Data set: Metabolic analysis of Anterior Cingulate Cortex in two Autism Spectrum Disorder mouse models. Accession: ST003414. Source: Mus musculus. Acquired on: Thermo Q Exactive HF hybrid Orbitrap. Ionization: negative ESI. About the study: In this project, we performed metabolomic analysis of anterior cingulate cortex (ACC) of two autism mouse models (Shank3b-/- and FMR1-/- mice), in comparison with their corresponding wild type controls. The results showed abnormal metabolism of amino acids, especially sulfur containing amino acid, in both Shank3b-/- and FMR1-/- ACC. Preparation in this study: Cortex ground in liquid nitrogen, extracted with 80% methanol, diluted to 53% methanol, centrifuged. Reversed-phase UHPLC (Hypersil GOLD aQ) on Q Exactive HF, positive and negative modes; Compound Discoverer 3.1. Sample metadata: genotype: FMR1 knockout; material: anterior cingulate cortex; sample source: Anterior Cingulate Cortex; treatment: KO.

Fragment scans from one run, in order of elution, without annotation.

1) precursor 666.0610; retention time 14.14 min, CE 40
666.060 100
477.885 63
301.264 58
451.165 54
146.934 48
149.110 48

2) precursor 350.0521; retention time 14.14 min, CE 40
96.035 100
232.802 86
84.034 86

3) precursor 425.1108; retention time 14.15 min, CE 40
425.111 100
99.926 78
361.147 25
218.976 10
325.185 10
115.921 9
183.013 9
302.308 9
232.990 7
302.274 6

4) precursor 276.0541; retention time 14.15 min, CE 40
131.014 100
130.018 82
276.056 53
145.030 36
144.033 32
232.047 20
258.044 12
142.925 12
231.869 10
158.836 10

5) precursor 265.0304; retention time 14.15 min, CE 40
133.010 100
221.025 23
265.030 23
131.014 19
96.960 13
142.926 7

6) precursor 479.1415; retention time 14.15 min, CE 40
479.138 100
116.929 93
234.988 86
302.303 74
397.229 71
435.134 47
96.960 47
140.157 47
115.922 46
97.055 33

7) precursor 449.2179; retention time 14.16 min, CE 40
449.217 100
117.791 26
95.062 25
66.260 23
98.395 22
51.407 22
121.682 22
79.169 22
167.016 21
79.406 20
69.325 20

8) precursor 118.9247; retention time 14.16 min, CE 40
118.925 100
101.924 3
99.926 2

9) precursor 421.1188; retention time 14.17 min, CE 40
421.118 100
251.923 26
237.871 22
233.913 17
261.943 15
236.863 12
234.920 11
99.926 7
406.096 7
302.282 7
236.895 5
237.908 5
116.929 5
246.918 5
235.891 5
403.106 4
362.374 4
149.121 4
177.904 4
80.966 3
144.133 3
66.919 3

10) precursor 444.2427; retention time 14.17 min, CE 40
444.248 100
98.956 14
302.291 8
425.224 7
366.735 6
247.839 6
280.737 6

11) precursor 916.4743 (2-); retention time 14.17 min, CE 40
916.475 100
290.089 22
1498.188 17
302.288 15
978.053 11
1141.011 11
1093.005 11
134.075 10
471.333 10
146.908 10

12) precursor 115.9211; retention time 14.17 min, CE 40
115.921 100
99.926 40

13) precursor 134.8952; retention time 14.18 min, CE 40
134.895 100
99.926 5
120.977 1
117.919 1
104.898 1

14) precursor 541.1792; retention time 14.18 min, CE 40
116.929 100
180.891 69
115.921 62
302.297 11
461.223 9
99.926 7
340.243 7
288.127 7
55.974 6
82.002 6

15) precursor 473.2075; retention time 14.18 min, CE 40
228.983 100
383.156 99
210.974 78
423.116 77
445.139 73
450.499 64
168.963 61
105.873 57
235.292 55
105.986 53

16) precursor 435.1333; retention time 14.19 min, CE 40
435.133 100
265.938 26
237.868 18
364.910 16
56.941 15
258.862 14
58.028 12

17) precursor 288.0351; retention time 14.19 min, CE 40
288.037 100
142.926 23
101.946 16
160.940 14

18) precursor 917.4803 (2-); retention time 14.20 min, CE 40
917.477 100
290.090 30
927.169 13
1306.236 13
921.612 12
406.676 11
312.070 10

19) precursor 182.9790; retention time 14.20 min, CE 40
168.963 100
182.978 31

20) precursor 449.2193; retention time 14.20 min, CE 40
449.222 100
302.298 57
55.584 32
170.403 31
97.006 25
79.829 24
109.390 24
71.186 23

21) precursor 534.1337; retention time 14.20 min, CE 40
142.925 100
522.431 72
134.956 64
256.144 62

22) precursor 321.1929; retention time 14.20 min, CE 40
321.193 100
76.970 45
303.182 42
150.989 9
94.981 8
287.151 7
305.161 6
74.991 4
134.994 4
152.969 4
136.973 3
304.185 2
149.010 2
93.002 1

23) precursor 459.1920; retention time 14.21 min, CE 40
154.948 100
399.170 40
214.915 25
423.116 19

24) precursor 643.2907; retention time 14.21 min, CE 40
643.286 100
152.997 60
78.959 45
302.299 28
527.133 21
156.843 20
241.014 18

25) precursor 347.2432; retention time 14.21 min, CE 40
59.014 100
264.124 76
68.040 74
151.593 72
57.502 69
223.512 69
66.556 64

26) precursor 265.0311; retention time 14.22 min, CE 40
133.009 100
221.023 23
265.031 19
131.014 18
96.960 9
67.073 6
60.030 6
251.285 6

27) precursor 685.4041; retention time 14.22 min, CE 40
78.959 100
625.188 58
381.160 41
625.373 23
363.149 18
302.286 15
314.955 14
152.996 9
96.970 9
155.903 8
381.207 7
626.192 7
413.928 7
139.909 6
171.008 6
373.456 5
116.052 5

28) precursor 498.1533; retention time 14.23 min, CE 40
456.142 100
438.134 65
396.122 30
301.220 25
414.133 23
227.933 15
498.154 15
302.281 14
394.148 13
191.833 12
82.002 12
201.961 12

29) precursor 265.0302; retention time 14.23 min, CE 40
133.009 100
265.032 27
221.024 24
96.960 19
131.014 16
142.927 9
247.019 8
71.000 7
59.014 7
127.019 6

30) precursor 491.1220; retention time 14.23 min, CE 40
491.118 100
302.294 77
258.127 24
417.461 23
166.044 22
50.081 19

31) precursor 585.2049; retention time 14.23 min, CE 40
302.281 100
180.891 49
116.929 47
115.921 44
302.317 43
257.297 30
374.775 27
289.692 26
290.994 23

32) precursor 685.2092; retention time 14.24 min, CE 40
78.959 100
625.189 70
381.161 40
625.378 25
363.149 17
155.903 17
302.300 15
314.957 13
139.908 10
152.996 9
538.152 9
169.918 9
150.981 8
227.924 6
131.071 4
65.978 4
133.963 4
96.970 4

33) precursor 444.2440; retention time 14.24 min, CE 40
444.245 100
277.058 7
294.858 6
234.862 6
56.973 6
114.084 6

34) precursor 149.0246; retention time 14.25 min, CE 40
76.498 100

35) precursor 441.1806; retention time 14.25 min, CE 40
377.143 100
234.970 70
99.926 65
196.995 55
167.955 52
381.163 50
377.761 50

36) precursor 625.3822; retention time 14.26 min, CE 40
381.160 100
363.149 30
625.382 23
78.959 15
365.130 7
210.956 5
314.958 4
381.103 4

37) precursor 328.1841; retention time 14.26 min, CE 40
328.185 100
185.007 20
186.011 18
184.016 2
161.851 2
51.956 1

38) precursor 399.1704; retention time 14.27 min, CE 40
154.948 100
399.171 10
172.958 7
381.160 4

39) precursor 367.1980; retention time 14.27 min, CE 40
96.961 100
302.280 97
54.944 42
356.271 40
297.234 38
288.184 36

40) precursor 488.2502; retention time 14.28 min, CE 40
488.255 100
302.285 69
130.017 57
131.014 45
444.248 41
357.227 32
470.255 22
172.947 20
357.669 19

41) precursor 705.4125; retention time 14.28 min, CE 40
705.411 100
96.960 55
53.944 10
216.945 10
198.808 10

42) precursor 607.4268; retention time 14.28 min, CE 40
59.014 100
547.404 48
303.183 24
302.299 13
375.463 5

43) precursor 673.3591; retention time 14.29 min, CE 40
325.185 100
183.013 45
302.275 21
623.091 11
473.508 9
526.404 8
620.701 8
221.152 8
55.047 7

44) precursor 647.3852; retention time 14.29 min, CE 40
150.848 100
315.190 99
61.733 93
59.025 90
140.222 89

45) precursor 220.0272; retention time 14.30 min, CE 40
220.027 100
89.002 10
88.006 5
143.925 4
117.929 3
202.018 2
176.020 2
87.007 2
202.854 2

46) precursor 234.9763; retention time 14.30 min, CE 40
59.014 100
207.953 5
148.940 4
234.976 4

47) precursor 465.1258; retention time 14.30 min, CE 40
465.127 100
116.929 85
421.116 60
251.921 26
302.285 18
142.925 13
403.109 13
236.863 12
196.038 11
59.014 10
95.911 8

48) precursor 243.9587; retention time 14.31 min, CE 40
142.925 100
243.959 45
141.929 31
143.926 11
147.021 4
141.175 3

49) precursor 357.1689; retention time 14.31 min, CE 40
302.280 100
129.900 44
79.244 38
56.430 35

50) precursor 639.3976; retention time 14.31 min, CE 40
395.175 100
639.395 38
363.150 34
302.278 19
302.311 12
109.929 8

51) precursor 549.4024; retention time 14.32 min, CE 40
227.202 100
142.925 11
549.407 11
302.270 5
302.309 4
227.228 4

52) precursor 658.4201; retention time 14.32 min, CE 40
658.418 100
302.296 22
164.072 21
165.104 13
336.793 12
209.094 12
283.239 10
100.956 10
100.030 10
57.933 9

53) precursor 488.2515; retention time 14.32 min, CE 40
488.250 100
130.018 54
131.014 44
444.244 40
302.303 21
357.230 21
437.790 20
356.228 18
242.831 15
102.119 15
52.012 14

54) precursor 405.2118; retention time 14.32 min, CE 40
302.277 100
405.211 94
227.202 94
59.014 75
302.320 59
323.192 38
315.133 33
224.744 31
149.109 31
148.042 28
51.983 28

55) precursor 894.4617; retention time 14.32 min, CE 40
152.996 100
78.959 71
481.234 66
302.286 41
568.268 34
703.734 18
302.323 18
679.186 18
118.056 16
100.998 15
364.752 15
522.329 15

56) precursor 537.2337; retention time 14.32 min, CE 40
274.880 100
78.959 79
131.015 68
429.175 63
320.285 62
108.996 57
80.961 56

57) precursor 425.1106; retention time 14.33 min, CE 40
425.110 100
99.926 98
361.149 33
218.976 14
115.921 9
183.012 7
325.186 6
282.938 3

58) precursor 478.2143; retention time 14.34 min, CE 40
478.212 100
253.218 91
233.991 23
343.164 18
381.961 17
322.394 16
421.351 16

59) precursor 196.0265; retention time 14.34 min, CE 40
176.020 100
132.014 86
133.009 82
78.959 47

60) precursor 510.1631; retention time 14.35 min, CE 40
116.929 100
115.921 98
510.163 35
492.153 34
164.896 25
506.129 22
99.926 21
79.958 13
149.987 9
408.223 9
100.934 7
355.019 4
124.008 4
119.976 3
178.018 3
132.924 3
125.929 3

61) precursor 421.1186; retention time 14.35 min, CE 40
421.118 100
251.923 26
237.871 15
233.912 14
236.863 11
261.942 10
99.926 10
234.920 8
406.095 8
177.903 6
236.899 4
403.107 4
275.958 3
235.891 3
115.921 3
238.877 3
253.868 2
246.919 2
176.929 2
110.100 2
114.950 2
177.017 2

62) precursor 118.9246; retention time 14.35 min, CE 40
118.925 100
101.925 4
99.926 3

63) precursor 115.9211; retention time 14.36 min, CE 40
115.921 100
99.926 40
100.926 1
